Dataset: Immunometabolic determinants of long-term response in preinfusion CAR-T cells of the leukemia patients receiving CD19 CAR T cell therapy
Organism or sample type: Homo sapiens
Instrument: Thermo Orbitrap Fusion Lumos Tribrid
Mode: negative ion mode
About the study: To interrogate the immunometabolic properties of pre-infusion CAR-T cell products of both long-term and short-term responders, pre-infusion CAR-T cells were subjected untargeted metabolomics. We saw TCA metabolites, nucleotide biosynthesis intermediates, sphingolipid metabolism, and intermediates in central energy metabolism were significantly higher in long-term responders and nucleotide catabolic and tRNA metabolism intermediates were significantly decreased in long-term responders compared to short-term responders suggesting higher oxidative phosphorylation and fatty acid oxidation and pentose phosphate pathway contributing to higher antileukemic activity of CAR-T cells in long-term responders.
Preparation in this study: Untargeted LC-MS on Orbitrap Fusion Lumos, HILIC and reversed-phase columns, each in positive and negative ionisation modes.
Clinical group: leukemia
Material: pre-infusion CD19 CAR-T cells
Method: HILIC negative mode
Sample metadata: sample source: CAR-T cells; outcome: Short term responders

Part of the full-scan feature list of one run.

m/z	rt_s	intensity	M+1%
270.9768	71	4.8e4	-
310.1408	71	3.4e4	-
295.0851	71	3.2e4	-
197.0610	71	4.2e4	-
299.9578	71	3.4e4	-
138.9377	71	3.1e4	-
111.0312	71	2.9e4	-
312.1721	71	2.8e4	-
169.0174	72	1.6e5	-
186.9736	72	6.7e4	-
118.0299	72	5.3e4	-
170.0457	72	3.1e4	-
154.9474	72	1.8e5	-
138.9408	72	9.0e4	-
280.9973	72	7.8e4	-
334.9384	72	6.0e4	-
174.9546	72	5.7e4	-
152.9863	72	3.8e4	-
88.0150	72	3.5e4	-
229.1077	72	2.9e4	-
246.1125	72	2.9e4	-
116.9342	73	3.0e5	-
292.9457	73	1.5e5	-
311.1686	73	1.5e5	-
221.0307	73	1.2e5	-
234.9215	73	1.2e5	-
316.9820	73	7.6e4	-
297.1528	73	6.0e4	-
178.9838	73	5.1e4	-
197.9940	73	4.3e4	-
143.0462	73	4.2e4	-
326.1874	73	2.9e4	-
310.9020	74	1.2e5	-
257.9605	74	9.7e4	-
173.9575	74	7.4e4	-
314.9279	74	4.4e4	-
135.9709	74	4.1e4	-
292.8913	75	2.1e5	-
233.9242	75	1.7e5	11
113.9942	75	7.4e4	-
